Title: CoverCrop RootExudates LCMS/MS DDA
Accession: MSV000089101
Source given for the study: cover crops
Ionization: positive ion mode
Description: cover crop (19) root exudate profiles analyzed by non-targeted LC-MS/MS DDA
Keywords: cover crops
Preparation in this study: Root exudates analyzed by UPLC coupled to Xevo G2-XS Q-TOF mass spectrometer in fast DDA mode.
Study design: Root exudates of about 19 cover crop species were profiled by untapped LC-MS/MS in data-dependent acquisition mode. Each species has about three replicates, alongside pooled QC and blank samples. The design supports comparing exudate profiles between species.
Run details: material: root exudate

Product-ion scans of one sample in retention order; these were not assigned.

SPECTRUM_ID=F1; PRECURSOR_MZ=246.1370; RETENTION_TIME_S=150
Ion m/z | Abundance
--- | ---
55.0549 | 3
71.0497 | 3
72.0472 | 3
83.0507 | 2
83.0826 | 3
83.0872 | 4
83.0917 | 5
84.0424 | 4
86.0600 | 2
98.0987 | 3
99.0449 | 57
100.0467 | 3
100.0767 | 2
111.0482 | 2
112.0475 | 2
112.1119 | 22
115.0940 | 2
117.0520 | 3
117.0757 | 3
128.0695 | 12
129.0730 | 2
130.0643 | 3
134.0983 | 5
142.1269 | 3
145.0625 | 2
146.0801 | 20
146.0884 | 4
147.0581 | 4
158.0628 | 2
185.0747 | 2
187.0788 | 2
187.0916 | 2
200.0905 | 2
210.1459 | 2
228.1599 | 100
229.1626 | 16
END

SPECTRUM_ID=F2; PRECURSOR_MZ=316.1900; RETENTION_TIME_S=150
Ion m/z | Abundance
--- | ---
74.0596 | 5
83.0840 | 4
86.0555 | 2
86.0620 | 8
87.0596 | 2
112.0766 | 2
112.1129 | 100
113.1196 | 3
114.0955 | 6
117.0773 | 3
120.0658 | 9
127.0420 | 2
137.0741 | 2
139.0414 | 3
139.0789 | 3
140.0712 | 2
142.0561 | 4
145.0629 | 22
146.0962 | 2
156.1471 | 3
158.0931 | 3
159.0865 | 4
168.1055 | 2
173.0818 | 4
174.0575 | 2
174.1146 | 2
184.1379 | 5
191.1317 | 2
199.1247 | 2
201.1659 | 3
218.1629 | 3
227.1386 | 26
227.1531 | 6
228.1518 | 3
234.0684 | 2
316.1860 | 4
END

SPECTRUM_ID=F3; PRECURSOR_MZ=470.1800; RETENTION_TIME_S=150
Ion m/z | Abundance
--- | ---
100.1177 | 3
112.1149 | 11
114.0961 | 3
118.0632 | 8
120.0801 | 6
144.0675 | 3
146.0664 | 9
155.0978 | 4
160.0703 | 4
161.0692 | 4
164.0795 | 4
169.0693 | 4
172.0806 | 4
185.0809 | 6
188.0820 | 100
189.0820 | 31
189.0915 | 94
190.0929 | 13
206.1017 | 4
208.1395 | 9
213.0137 | 5
219.1627 | 5
224.1665 | 3
241.1569 | 6
249.0976 | 4
258.1895 | 6
262.1197 | 4
278.1320 | 75
279.1295 | 10
279.1421 | 4
332.0966 | 4
351.1620 | 4
352.1572 | 5
369.1579 | 6
425.2450 | 3
453.1910 | 3
END

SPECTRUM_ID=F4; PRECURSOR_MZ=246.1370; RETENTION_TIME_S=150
Ion m/z | Abundance
--- | ---
60.0496 | 2
72.0454 | 6
81.0350 | 2
83.0851 | 6
85.0310 | 3
88.0368 | 2
91.0523 | 2
98.0994 | 4
99.0439 | 55
100.0779 | 2
111.0443 | 3
112.1096 | 7
112.1162 | 4
113.1182 | 3
114.0904 | 4
114.0997 | 3
117.0547 | 2
128.0348 | 2
128.0695 | 7
130.0618 | 2
134.0954 | 3
141.0654 | 2
145.0731 | 2
146.0817 | 29
160.0492 | 2
168.1371 | 2
169.0822 | 2
172.1214 | 2
176.1521 | 2
182.0999 | 2
187.0987 | 3
202.0672 | 2
203.0200 | 2
210.1462 | 2
228.1592 | 100
229.1618 | 12
END

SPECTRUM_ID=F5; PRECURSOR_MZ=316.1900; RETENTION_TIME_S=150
Ion m/z | Abundance
--- | ---
70.0651 | 3
83.0859 | 10
83.0922 | 4
86.0529 | 3
86.0593 | 4
100.0486 | 5
100.1153 | 3
102.0571 | 5
109.0583 | 4
112.1126 | 100
113.1182 | 5
114.0921 | 9
114.0966 | 3
120.0649 | 3
120.0765 | 4
121.0245 | 3
122.0981 | 5
126.0613 | 3
127.0601 | 4
145.0598 | 20
145.0720 | 5
155.0905 | 5
161.0801 | 3
173.1264 | 9
185.0739 | 4
185.0905 | 4
218.1201 | 4
225.1417 | 6
227.1399 | 46
228.1457 | 7
235.1503 | 4
241.0996 | 3
246.1119 | 9
253.1276 | 5
256.1798 | 3
258.0549 | 4
END

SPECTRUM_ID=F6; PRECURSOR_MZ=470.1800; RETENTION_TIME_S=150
Ion m/z | Abundance
--- | ---
112.1129 | 39
114.0939 | 8
118.0622 | 11
120.0780 | 8
126.1369 | 7
130.0461 | 7
146.0578 | 14
147.0895 | 9
156.1052 | 7
184.1110 | 6
186.0874 | 7
188.0808 | 85
189.0884 | 100
190.0961 | 10
200.0965 | 7
204.9694 | 9
225.1279 | 7
236.1066 | 9
241.1524 | 14
255.1076 | 17
255.1790 | 7
257.1053 | 7
258.1838 | 6
262.1192 | 7
278.1175 | 18
278.1339 | 97
281.0830 | 6
290.1351 | 6
307.1323 | 7
309.1680 | 5
351.1625 | 5
370.1876 | 7
392.2655 | 7
438.3043 | 5
441.1602 | 7
453.1934 | 9
END

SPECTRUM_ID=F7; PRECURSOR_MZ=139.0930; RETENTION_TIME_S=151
Ion m/z | Abundance
--- | ---
56.9676 | 11
57.9379 | 20
65.0355 | 14
67.0567 | 13
67.0607 | 32
68.0134 | 11
68.0623 | 14
69.0683 | 11
70.0496 | 23
71.0596 | 11
77.0361 | 96
80.0457 | 13
80.0552 | 22
81.0523 | 14
81.0715 | 14
83.0600 | 13
91.0539 | 92
93.0365 | 16
94.0264 | 22
94.0663 | 12
95.0597 | 17
95.0784 | 15
95.0854 | 100
95.0914 | 66
98.9846 | 13
108.0737 | 14
109.0780 | 27
110.0946 | 32
112.1137 | 14
113.0362 | 28
119.0711 | 14
121.0353 | 15
122.0611 | 11
123.0934 | 26
123.1011 | 18
124.1008 | 14
END

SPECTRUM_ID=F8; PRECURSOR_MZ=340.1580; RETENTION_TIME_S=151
Ion m/z | Abundance
--- | ---
98.0631 | 9
100.1191 | 7
110.1030 | 7
111.0983 | 10
112.1110 | 88
112.1175 | 22
114.0669 | 7
123.0982 | 9
125.0751 | 11
129.0713 | 8
130.0525 | 24
132.0654 | 11
143.0833 | 15
144.0628 | 14
144.0714 | 19
147.0735 | 18
147.0796 | 9
147.0911 | 8
151.1208 | 7
160.0641 | 12
193.0615 | 11
205.1422 | 9
207.0736 | 18
223.0721 | 20
239.1098 | 8
239.1474 | 9
240.1039 | 14
241.0828 | 100
252.1250 | 7
258.0942 | 11
258.1109 | 38
268.1141 | 9
268.1637 | 21
282.1129 | 8
322.1815 | 9
323.1592 | 36
END

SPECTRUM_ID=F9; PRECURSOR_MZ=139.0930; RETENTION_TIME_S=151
Ion m/z | Abundance
--- | ---
57.9403 | 5
59.0628 | 6
65.0404 | 5
65.0454 | 11
66.0312 | 5
66.0382 | 5
67.0561 | 16
67.0613 | 5
68.0576 | 9
77.0413 | 33
80.0540 | 5
83.0613 | 5
93.0330 | 9
93.0479 | 9
93.0721 | 16
94.0348 | 10
95.0639 | 13
95.0864 | 100
96.0475 | 7
96.0731 | 13
98.9663 | 5
108.0726 | 8
110.0912 | 9
110.0982 | 12
110.1074 | 15
112.1194 | 11
121.0247 | 8
121.0315 | 6
121.0383 | 9
121.0693 | 5
122.0225 | 12
122.0271 | 6
122.0806 | 5
123.0903 | 8
124.0799 | 9
124.1010 | 5
END

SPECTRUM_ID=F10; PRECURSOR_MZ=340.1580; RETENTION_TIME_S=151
Ion m/z | Abundance
--- | ---
83.0905 | 7
98.0642 | 8
102.0548 | 11
104.1083 | 8
110.0391 | 8
112.1132 | 100
114.0532 | 10
130.0494 | 18
130.0617 | 8
136.0800 | 11
138.0895 | 9
147.0512 | 9
147.0758 | 25
160.0828 | 8
166.0961 | 11
166.1233 | 10
178.0865 | 9
179.0481 | 13
187.0780 | 9
191.0790 | 10
195.1507 | 14
196.1347 | 10
207.0800 | 16
223.0725 | 8
238.1117 | 9
240.0945 | 9
241.0843 | 47
258.1157 | 28
265.1210 | 9
268.1791 | 11
281.1303 | 10
282.0998 | 9
294.1684 | 8
323.1619 | 15
324.1619 | 10
340.1551 | 8
END

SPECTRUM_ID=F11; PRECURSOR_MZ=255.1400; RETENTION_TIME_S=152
Ion m/z | Abundance
--- | ---
68.0488 | 4
81.0435 | 12
81.0480 | 21
83.0642 | 6
84.0449 | 6
91.0649 | 9
92.0495 | 5
94.0632 | 4
95.0603 | 80
95.0673 | 18
96.0578 | 6
105.0708 | 4
108.0485 | 5
109.0345 | 4
109.0399 | 7
109.0708 | 19
109.0793 | 40
111.0554 | 14
112.1114 | 14
113.1151 | 5
119.0612 | 8
123.0796 | 9
125.0706 | 19
128.0712 | 10
135.0807 | 5
137.0708 | 100
138.0742 | 11
155.0834 | 84
156.0652 | 5
156.0777 | 5
166.1278 | 5
167.1137 | 7
173.0908 | 45
173.0999 | 36
174.1005 | 4
237.1737 | 7
END

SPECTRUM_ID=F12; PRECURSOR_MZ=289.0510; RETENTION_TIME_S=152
Ion m/z | Abundance
--- | ---
96.0479 | 6
111.0429 | 6
112.1136 | 9
128.0713 | 5
129.0557 | 6
129.0688 | 5
130.0641 | 11
144.0790 | 14
144.0884 | 12
145.0813 | 5
146.0575 | 3
156.0392 | 3
156.0837 | 8
157.0791 | 4
158.0597 | 3
171.0915 | 100
172.0665 | 3
172.0815 | 8
172.0935 | 5
173.0696 | 4
174.0550 | 2
184.0783 | 3
185.0723 | 30
186.0779 | 3
190.0722 | 10
199.0860 | 22
201.1018 | 3
217.0944 | 3
218.0819 | 8
218.0978 | 3
225.0657 | 16
231.0825 | 4
245.0910 | 22
254.1396 | 6
272.1464 | 10
272.1625 | 7
END

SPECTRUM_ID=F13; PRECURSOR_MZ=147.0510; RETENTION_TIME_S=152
Ion m/z | Abundance
--- | ---
65.0384 | 3
77.0394 | 16
77.0463 | 4
79.0561 | 7
91.0547 | 53
92.0571 | 4
101.0368 | 4
102.0338 | 11
103.0543 | 9
103.0668 | 3
104.0482 | 3
104.0583 | 3
104.0630 | 4
105.0545 | 2
107.0507 | 100
107.0737 | 8
108.0464 | 2
108.0543 | 3
115.0553 | 9
117.0721 | 13
118.0704 | 3
119.0876 | 7
127.0500 | 3
127.0556 | 5
128.0579 | 6
128.0662 | 9
129.0361 | 2
129.0741 | 4
130.0261 | 2
131.0479 | 24
131.0602 | 10
131.0703 | 7
132.0583 | 45
132.0817 | 3
133.0641 | 9
133.0958 | 2
END

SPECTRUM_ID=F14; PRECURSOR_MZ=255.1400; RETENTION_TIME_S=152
Ion m/z | Abundance
--- | ---
81.0468 | 13
83.0842 | 17
91.0514 | 8
95.0617 | 95
95.0867 | 7
108.0429 | 8
108.0545 | 10
109.0675 | 15
109.0780 | 44
111.0500 | 17
111.0579 | 17
111.0622 | 7
112.1132 | 34
114.0933 | 9
119.0576 | 13
119.0658 | 7
119.0851 | 8
120.0816 | 12
125.0655 | 9
125.0702 | 21
126.0943 | 7
126.1246 | 7
135.1149 | 7
137.0703 | 72
137.0782 | 58
138.0828 | 12
155.0837 | 70
156.0603 | 9
156.0703 | 23
164.0407 | 7
165.0640 | 8
173.0939 | 100
174.1006 | 8
195.0777 | 11
196.1454 | 18
238.1177 | 9
END

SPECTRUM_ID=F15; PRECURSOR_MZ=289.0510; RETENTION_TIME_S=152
Ion m/z | Abundance
--- | ---
83.0864 | 7
96.0443 | 5
111.0435 | 6
111.0517 | 9
112.0414 | 5
112.1150 | 7
128.0718 | 7
129.0539 | 9
129.0609 | 9
130.0658 | 8
140.0350 | 5
144.0533 | 6
144.0807 | 47
156.0836 | 6
157.0493 | 5
157.0589 | 5
157.0692 | 5
157.0790 | 6
158.0597 | 5
171.0923 | 100
172.0407 | 6
172.0634 | 18
172.0719 | 11
172.0920 | 5
173.0690 | 7
173.0783 | 10
185.0724 | 34
186.0782 | 8
190.0723 | 15
199.0880 | 23
217.1061 | 5
218.0806 | 18
225.0689 | 23
229.1097 | 7
245.0925 | 22
272.1490 | 28
END

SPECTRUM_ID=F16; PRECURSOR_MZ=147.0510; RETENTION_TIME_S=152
Ion m/z | Abundance
--- | ---
65.0431 | 4
77.0405 | 29
79.0521 | 7
79.0579 | 7
91.0552 | 81
92.0540 | 5
92.0664 | 4
102.0334 | 10
103.0549 | 15
104.0611 | 3
104.0692 | 4
106.0696 | 3
107.0495 | 100
108.0485 | 4
108.0589 | 5
115.0555 | 9
115.0607 | 3
117.0741 | 4
118.0763 | 4
119.0652 | 3
119.0860 | 20
120.0798 | 2
127.0531 | 5
128.0636 | 23
128.0732 | 5
129.0706 | 6
130.0274 | 2
130.0871 | 3
131.0504 | 71
131.0593 | 11
132.0575 | 49
132.0790 | 7
133.0637 | 3
133.0879 | 8
133.0941 | 6
145.0696 | 6
END

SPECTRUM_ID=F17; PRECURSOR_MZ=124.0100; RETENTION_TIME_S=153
Ion m/z | Abundance
--- | ---
50.0144 | 2
51.0271 | 5
65.0400 | 2
68.0550 | 2
77.0422 | 4
77.0461 | 2
78.0351 | 100
78.0625 | 2
79.0406 | 6
79.0483 | 3
79.0556 | 4
80.0481 | 66
80.0550 | 51
81.0381 | 2
81.0447 | 6
81.0487 | 10
82.0352 | 2
83.0626 | 4
83.0684 | 3
92.0492 | 17
94.0648 | 5
95.0585 | 16
95.0652 | 17
96.0441 | 7
96.0657 | 7
96.0699 | 21
97.0425 | 2
106.0287 | 6
106.0657 | 38
107.0729 | 41
107.0820 | 7
108.0562 | 2
108.0766 | 2
109.0724 | 6
109.0811 | 2
122.0243 | 3
END

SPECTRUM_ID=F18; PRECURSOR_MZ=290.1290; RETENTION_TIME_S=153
Ion m/z | Abundance
--- | ---
69.0471 | 10
70.0337 | 10
74.0296 | 10
83.0909 | 12
96.0442 | 18
96.0516 | 23
111.0465 | 67
112.0451 | 12
112.1122 | 36
126.0576 | 12
128.0694 | 31
128.0765 | 13
132.0826 | 12
142.0798 | 13
144.0702 | 44
148.0772 | 14
162.0911 | 15
172.0585 | 44
172.0714 | 24
172.0904 | 62
173.0661 | 13
173.0965 | 20
186.0881 | 11
187.0576 | 10
190.0687 | 43
190.0798 | 22
191.0790 | 10
191.0868 | 25
206.1601 | 12
208.1058 | 13
218.0836 | 41
219.0872 | 17
254.1358 | 39
272.1507 | 100
273.1566 | 10
290.1314 | 18
END

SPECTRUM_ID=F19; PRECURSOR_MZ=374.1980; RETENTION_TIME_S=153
Ion m/z | Abundance
--- | ---
93.0778 | 10
100.1107 | 17
112.1139 | 86
114.0921 | 11
116.0691 | 10
116.0742 | 10
118.0514 | 10
130.0570 | 10
142.0849 | 12
143.1361 | 9
144.0681 | 33
147.0758 | 33
147.0871 | 12
154.0901 | 19
160.0710 | 16
169.0863 | 13
177.0876 | 96
187.0396 | 11
189.0910 | 10
196.1455 | 10
197.0970 | 12
198.1494 | 100
199.1597 | 13
206.1293 | 36
220.1477 | 11
225.1192 | 12
244.0724 | 10
263.1363 | 19
275.1216 | 28
275.1362 | 20
315.1056 | 11
317.2033 | 17
317.2206 | 13
332.1752 | 11
342.2089 | 12
343.2234 | 11
END

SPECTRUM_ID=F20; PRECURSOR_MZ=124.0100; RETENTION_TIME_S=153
Ion m/z | Abundance
--- | ---
51.0229 | 1
52.0169 | 1
65.0404 | 3
67.0325 | 1
69.0592 | 2
70.0637 | 1
71.0135 | 2
77.0384 | 5
78.0345 | 95
79.0285 | 4
79.0397 | 3
79.0448 | 2
79.0498 | 2
79.0537 | 3
79.0602 | 1
80.0501 | 100
81.0452 | 3
81.0522 | 5
81.0578 | 2
92.0465 | 2
92.0503 | 6
95.0602 | 13
96.0426 | 5
96.0677 | 11
96.0750 | 7
97.0796 | 1
97.9574 | 2
105.0648 | 2
106.0285 | 2
106.0628 | 10
106.0692 | 7
107.0704 | 14
107.0767 | 17
109.0694 | 1
109.0798 | 3
122.0240 | 4
END

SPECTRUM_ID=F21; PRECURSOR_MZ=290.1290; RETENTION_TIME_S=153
Ion m/z | Abundance
--- | ---
83.0881 | 10
96.0407 | 11
96.0491 | 31
107.0581 | 9
111.0385 | 16
111.0439 | 43
112.0404 | 12
112.0492 | 8
116.0798 | 10
126.0571 | 8
128.0702 | 45
130.0668 | 8
131.0856 | 8
141.1160 | 10
144.0684 | 18
145.0837 | 11
147.0476 | 8
150.1294 | 9
160.0409 | 20
172.0569 | 33
172.0653 | 67
172.0885 | 48
173.0910 | 8
173.1058 | 11
174.0501 | 7
174.0577 | 9
190.0625 | 10
190.0737 | 56
191.0644 | 10
218.0777 | 23
218.0890 | 15
219.0890 | 7
254.1396 | 16
272.1487 | 100
272.1605 | 29
273.1616 | 13
END

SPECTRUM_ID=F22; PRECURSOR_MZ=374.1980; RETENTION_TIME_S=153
Ion m/z | Abundance
--- | ---
56.0556 | 12
74.0274 | 15
98.0709 | 13
108.0577 | 19
112.1120 | 95
112.1178 | 33
114.0914 | 17
116.0723 | 29
118.0539 | 11
141.0632 | 11
144.0659 | 22
147.0792 | 21
150.0888 | 12
154.0936 | 14
177.0871 | 95
177.1029 | 16
188.1006 | 14
189.0880 | 25
198.1516 | 100
199.1542 | 20
206.1296 | 58
207.0957 | 12
217.0704 | 13
220.1471 | 25
223.1556 | 18
224.1503 | 20
233.1479 | 14
241.1674 | 25
255.1856 | 15
259.0954 | 12
261.1298 | 13
275.1257 | 24
302.1349 | 13
314.1963 | 11
320.2543 | 15
374.2004 | 13
END

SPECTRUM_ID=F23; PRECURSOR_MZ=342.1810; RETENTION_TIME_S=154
Ion m/z | Abundance
--- | ---
96.0577 | 8
100.1118 | 10
108.0556 | 88
109.0654 | 8
110.0714 | 15
111.0805 | 48
111.0937 | 7
112.1101 | 11
112.1205 | 7
114.0914 | 8
116.0735 | 7
124.0876 | 7
125.0945 | 7
128.0820 | 7
131.0546 | 7
138.1039 | 13
149.1069 | 7
150.0908 | 7
152.1199 | 38
153.1273 | 22
155.0735 | 10
166.1379 | 24
180.1497 | 10
184.1299 | 8
198.1244 | 8
206.1283 | 100
206.1402 | 19
207.0778 | 9
207.1393 | 9
208.0775 | 17
223.1561 | 25
225.1675 | 11
241.1584 | 15
241.1696 | 23
242.1511 | 14
260.1326 | 8
END

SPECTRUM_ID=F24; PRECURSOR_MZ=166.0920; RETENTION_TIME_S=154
Ion m/z | Abundance
--- | ---
55.0521 | 6
77.0374 | 19
77.0429 | 24
78.0406 | 5
79.0556 | 11
80.0542 | 5
84.9578 | 19
91.0548 | 32
91.0597 | 11
93.0678 | 21
93.0763 | 7
95.0582 | 5
103.0545 | 40
104.0569 | 7
106.0405 | 5
107.0501 | 100
108.0442 | 5
108.0512 | 13
108.0599 | 8
108.0805 | 7
115.0063 | 5
120.0821 | 15
120.0912 | 8
121.0636 | 61
121.0711 | 24
122.0654 | 7
124.0366 | 5
125.0821 | 5
126.0399 | 6
136.0843 | 5
139.0537 | 6
140.0582 | 5
146.0628 | 5
148.0758 | 19
150.0563 | 11
150.0899 | 7
END

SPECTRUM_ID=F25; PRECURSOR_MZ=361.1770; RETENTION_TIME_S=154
Ion m/z | Abundance
--- | ---
72.0474 | 11
82.0774 | 10
105.0060 | 9
108.0603 | 19
116.0724 | 16
118.0488 | 10
118.0556 | 12
130.0512 | 69
132.0653 | 9
140.0692 | 9
147.0794 | 23
153.1231 | 8
154.1261 | 14
155.1102 | 9
160.0848 | 12
177.0961 | 12
197.1252 | 10
201.1202 | 8
206.1306 | 49
210.1234 | 17
218.1259 | 23
224.1430 | 25
228.1385 | 31
242.1525 | 86
243.1501 | 17
243.1651 | 23
244.1467 | 13
259.1543 | 9
260.1589 | 100
270.1617 | 9
278.0666 | 8
301.1731 | 10
318.2132 | 8
343.2006 | 41
344.1731 | 16
347.2342 | 13
END

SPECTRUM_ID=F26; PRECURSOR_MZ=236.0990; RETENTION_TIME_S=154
Ion m/z | Abundance
--- | ---
83.0620 | 11
83.0869 | 15
91.0544 | 50
95.0604 | 27
103.0546 | 26
108.0464 | 20
110.0600 | 23
117.0706 | 15
117.0790 | 11
120.0807 | 93
121.0668 | 16
122.0955 | 27
125.0688 | 12
130.0649 | 20
135.0478 | 12
136.0386 | 20
136.0465 | 17
137.0714 | 12
137.0942 | 13
138.0880 | 15
144.0743 | 11
144.1032 | 12
152.0676 | 14
154.0461 | 100
154.0535 | 99
154.0852 | 26
154.0934 | 21
154.1000 | 19
155.0551 | 11
155.0827 | 14
162.1008 | 11
177.1001 | 13
207.1535 | 12
208.1275 | 16
218.1517 | 12
219.1491 | 13
END

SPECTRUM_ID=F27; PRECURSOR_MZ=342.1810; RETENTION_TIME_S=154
Ion m/z | Abundance
--- | ---
80.0513 | 5
96.0579 | 7
98.0644 | 14
100.0866 | 5
102.0548 | 6
108.0559 | 69
110.0638 | 6
110.0744 | 11
111.0799 | 24
111.0895 | 5
112.1152 | 22
121.0748 | 9
124.0828 | 6
124.0905 | 8
126.0661 | 5
126.1326 | 6
144.0613 | 5
145.0682 | 9
147.0780 | 12
152.1164 | 14
153.1289 | 10
166.1287 | 10
166.1433 | 12
167.1101 | 7
180.1443 | 7
180.1549 | 7
206.1305 | 100
207.1324 | 9
207.1445 | 5
208.0834 | 18
217.1684 | 5
223.1528 | 5
224.1501 | 6
241.1640 | 28
241.1819 | 10
283.1266 | 8
END

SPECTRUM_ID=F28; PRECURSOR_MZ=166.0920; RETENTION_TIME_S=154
Ion m/z | Abundance
--- | ---
77.0369 | 28
77.0426 | 35
78.0342 | 13
79.0514 | 15
79.0558 | 16
84.9581 | 27
84.9659 | 53
91.0530 | 63
91.0582 | 39
93.0657 | 26
93.0720 | 60
95.0477 | 10
95.0642 | 17
103.0562 | 80
105.0339 | 10
106.0396 | 16
107.0489 | 100
107.0572 | 23
116.0644 | 13
119.0741 | 14
120.0791 | 36
121.0390 | 14
121.0620 | 41
121.0722 | 53
121.0842 | 22
132.0434 | 12
132.0830 | 13
133.0485 | 28
134.0613 | 17
138.0558 | 11
147.0684 | 12
148.0757 | 32
148.0837 | 12
148.1106 | 15
149.0894 | 11
166.0922 | 31
END

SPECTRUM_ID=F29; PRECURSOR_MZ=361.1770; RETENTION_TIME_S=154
Ion m/z | Abundance
--- | ---
96.0434 | 8
108.0542 | 29
108.0676 | 9
108.0787 | 12
110.0713 | 12
112.1103 | 10
118.0532 | 17
120.0843 | 10
122.0676 | 8
126.0540 | 9
130.0496 | 66
140.0698 | 9
147.0756 | 22
147.0871 | 8
153.1233 | 12
156.1476 | 9
160.0727 | 18
179.1160 | 9
184.1319 | 10
206.1224 | 16
206.1333 | 32
217.1030 | 12
224.1392 | 32
228.1341 | 23
242.1473 | 100
243.1496 | 8
260.1590 | 72
260.1688 | 27
261.1669 | 20
298.1702 | 12
301.1902 | 10
316.1882 | 18
317.1276 | 10
343.1856 | 11
343.1969 | 36
344.1995 | 8
END

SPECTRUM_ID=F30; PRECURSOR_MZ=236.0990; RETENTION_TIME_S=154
Ion m/z | Abundance
--- | ---
81.0455 | 8
83.0835 | 6
91.0541 | 33
92.0548 | 8
101.0198 | 7
102.0589 | 9
103.0532 | 11
103.0598 | 8
106.0634 | 7
109.0772 | 14
110.0611 | 14
112.0526 | 8
112.1198 | 8
120.0821 | 61
121.0663 | 11
122.0956 | 16
123.0708 | 12
125.0696 | 22
130.0708 | 31
130.0777 | 8
133.1018 | 7
136.0399 | 41
137.0643 | 7
138.0953 | 15
144.0850 | 8
145.0884 | 7
154.0506 | 100
154.0845 | 20
154.0968 | 19
154.1066 | 10
155.0500 | 8
158.1005 | 7
160.1148 | 7
162.1148 | 9
162.1271 | 7
165.0704 | 8
END

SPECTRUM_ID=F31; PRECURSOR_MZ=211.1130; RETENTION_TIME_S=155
Ion m/z | Abundance
--- | ---
55.0536 | 2
69.0736 | 1
81.0448 | 3
82.0521 | 16
82.0579 | 6
83.0605 | 30
83.0677 | 9
83.0868 | 2
85.0714 | 1
94.0625 | 1
95.0600 | 2
96.0457 | 2
96.0596 | 1
105.0223 | 1
109.0648 | 1
110.0301 | 1
111.0568 | 100
112.0593 | 4
112.0803 | 1
112.1165 | 2
115.0542 | 1
135.0883 | 1
135.0998 | 1
136.0548 | 1
150.0707 | 1
151.1214 | 1
155.0844 | 1
156.0842 | 1
165.1080 | 1
165.1405 | 1
169.0654 | 1
170.0853 | 2
177.0297 | 1
193.1292 | 2
195.1068 | 1
195.1515 | 1
END

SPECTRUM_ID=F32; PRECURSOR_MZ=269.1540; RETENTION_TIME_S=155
Ion m/z | Abundance
--- | ---
81.0449 | 11
93.0730 | 5
95.0574 | 6
95.0618 | 10
104.1069 | 9
109.0668 | 6
109.0758 | 19
112.1135 | 12
122.0674 | 16
122.0783 | 6
123.0437 | 5
123.0579 | 6
123.0912 | 16
124.1150 | 8
125.0724 | 35
125.1159 | 7
136.0785 | 6
139.0873 | 11
150.1024 | 95
150.1149 | 16
151.0823 | 15
151.0900 | 24
151.1076 | 17
168.1183 | 14
169.0647 | 7
169.0948 | 38
170.0952 | 5
170.1125 | 6
179.1185 | 7
184.0678 | 6
184.0770 | 6
187.0730 | 18
187.1089 | 100
188.1022 | 6
195.1079 | 7
207.1495 | 9
END

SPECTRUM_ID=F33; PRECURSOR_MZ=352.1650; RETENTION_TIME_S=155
Ion m/z | Abundance
--- | ---
83.0871 | 5
100.1137 | 22
100.1211 | 6
114.0685 | 8
114.0944 | 7
120.0808 | 6
121.0695 | 6
124.1121 | 6
131.0689 | 5
133.0516 | 7
136.0809 | 9
148.1176 | 8
150.0618 | 5
151.0595 | 6
160.0704 | 7
184.1445 | 11
195.1083 | 11
203.0558 | 7
207.1025 | 5
208.0630 | 6
208.1250 | 10
218.1299 | 6
220.1361 | 6
222.1233 | 5
222.1538 | 11
235.1537 | 7
251.1547 | 13
271.1000 | 6
272.0611 | 5
279.1646 | 6
280.1622 | 100
281.1691 | 21
292.1653 | 34
293.1586 | 10
335.1772 | 7
352.1632 | 5
END

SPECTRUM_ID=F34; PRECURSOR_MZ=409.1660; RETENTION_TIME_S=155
Ion m/z | Abundance
--- | ---
76.0501 | 37
87.0460 | 16
102.0582 | 20
112.0504 | 16
112.1104 | 18
116.0311 | 24
118.0481 | 24
120.0791 | 17
120.0858 | 21
122.0335 | 17
126.1286 | 33
129.0760 | 16
133.0625 | 18
157.0448 | 22
160.0692 | 54
160.0777 | 44
161.0789 | 25
163.0894 | 16
177.0975 | 87
177.1048 | 56
187.1050 | 24
200.0591 | 37
215.0942 | 24
222.1609 | 18
225.1318 | 16
235.0887 | 19
240.0883 | 100
257.0905 | 33
258.0989 | 83
276.1074 | 39
308.1724 | 17
334.1509 | 59
335.1577 | 20
391.2337 | 20
392.2358 | 17
392.2625 | 21
END

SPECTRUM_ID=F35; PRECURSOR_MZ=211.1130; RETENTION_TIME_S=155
Ion m/z | Abundance
--- | ---
77.0469 | 1
81.0459 | 7
82.0534 | 13
82.0688 | 2
83.0580 | 17
83.0641 | 17
84.0680 | 1
93.0702 | 1
94.0672 | 1
95.0662 | 1
99.0547 | 1
107.0711 | 1
109.0508 | 3
111.0560 | 100
112.0603 | 4
122.0617 | 1
124.0814 | 1
130.0919 | 1
137.1028 | 1
138.1243 | 1
143.0817 | 1
152.0973 | 1
152.1508 | 1
156.0547 | 1
156.0749 | 1
157.0716 | 1
165.0712 | 2
166.0526 | 2
166.1267 | 1
193.1300 | 2
196.0956 | 1
END

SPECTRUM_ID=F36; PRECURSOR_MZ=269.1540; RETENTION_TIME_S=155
Ion m/z | Abundance
--- | ---
81.0468 | 8
81.0744 | 4
95.0511 | 4
95.0585 | 9
109.0770 | 15
109.0846 | 6
112.1077 | 4
112.1149 | 7
122.0706 | 43
123.0449 | 5
123.0732 | 7
123.0892 | 8
123.0957 | 9
125.0716 | 41
136.0858 | 9
139.0851 | 14
140.1141 | 4
141.0619 | 4
142.0877 | 7
150.1021 | 100
150.1101 | 35
151.0511 | 9
151.0862 | 11
151.1079 | 18
154.0554 | 3
168.1139 | 21
169.0974 | 21
170.0846 | 5
170.0978 | 5
170.1114 | 4
178.0871 | 4
184.0752 | 5
187.0760 | 5
187.1073 | 53
198.1275 | 5
252.1320 | 4
END

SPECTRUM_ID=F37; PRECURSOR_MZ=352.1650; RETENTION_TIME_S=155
Ion m/z | Abundance
--- | ---
84.0860 | 16
100.1104 | 22
114.0549 | 12
114.0649 | 16
118.0551 | 17
148.1128 | 11
149.0877 | 11
151.0573 | 18
157.0538 | 12
162.0914 | 20
167.0870 | 10
195.1059 | 14
195.1147 | 15
196.1135 | 11
199.0949 | 14
207.1037 | 10
208.1306 | 18
208.1518 | 18
222.1154 | 17
222.1562 | 24
224.1327 | 17
226.0806 | 10
232.1348 | 12
233.1400 | 13
234.0541 | 28
251.1514 | 23
254.0707 | 11
256.1389 | 10
279.1855 | 11
280.1683 | 100
281.1624 | 36
290.1730 | 13
292.1567 | 18
292.1713 | 27
317.1801 | 10
335.1771 | 10
END

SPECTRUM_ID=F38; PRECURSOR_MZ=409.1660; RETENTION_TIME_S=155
Ion m/z | Abundance
--- | ---
76.0485 | 20
112.0509 | 19
118.0512 | 15
120.0843 | 25
124.0497 | 24
145.0523 | 25
145.0717 | 32
156.0722 | 14
157.0502 | 15
160.0752 | 70
161.0802 | 16
177.0970 | 100
177.1069 | 41
182.0446 | 55
187.1048 | 23
200.0516 | 28
200.0652 | 42
215.0926 | 27
217.0767 | 19
240.0854 | 62
240.0957 | 39
241.0985 | 16
249.1687 | 15
257.0871 | 31
258.1031 | 65
276.1005 | 17
276.1137 | 15
283.1477 | 16
291.1864 | 14
333.1329 | 15
334.1508 | 91
355.1729 | 25
365.2608 | 20
374.2504 | 19
392.2065 | 15
409.1719 | 14
END

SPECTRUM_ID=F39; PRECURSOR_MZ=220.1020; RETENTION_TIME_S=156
Ion m/z | Abundance
--- | ---
77.0413 | 5
83.0899 | 4
91.0569 | 3
93.0568 | 11
93.0633 | 3
95.0608 | 3
106.0650 | 3
107.0709 | 3
110.0607 | 7
110.0679 | 3
115.0611 | 3
118.0668 | 3
120.0474 | 11
120.0850 | 4
121.0737 | 3
121.0886 | 12
122.0816 | 3
122.0953 | 5
134.0990 | 4
138.0556 | 100
138.0632 | 26
139.0603 | 15
144.0841 | 4
145.0877 | 14
146.0955 | 13
147.0918 | 4
148.0420 | 3
158.1000 | 20
159.1037 | 37
160.0971 | 3
160.1136 | 21
172.1120 | 8
174.1291 | 89
175.1354 | 6
176.1113 | 3
202.1222 | 3
END

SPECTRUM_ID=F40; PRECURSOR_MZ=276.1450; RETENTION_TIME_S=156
Ion m/z | Abundance
--- | ---
83.0851 | 11
84.0791 | 11
84.0865 | 9
96.0466 | 31
97.0280 | 12
99.0438 | 8
99.0492 | 9
109.0824 | 8
112.1105 | 11
114.0554 | 15
120.0842 | 45
131.0467 | 8
136.0860 | 9
144.0639 | 13
144.0764 | 12
148.0484 | 9
152.0761 | 10
158.0780 | 9
160.0497 | 10
160.1117 | 8
161.1101 | 10
162.1249 | 15
174.0942 | 9
177.1032 | 10
178.1249 | 32
188.1128 | 9
194.0553 | 12
194.0872 | 8
217.1028 | 10
226.1437 | 86
230.1490 | 16
233.1509 | 8
233.1660 | 13
258.1201 | 9
258.1713 | 100
259.1110 | 9
END
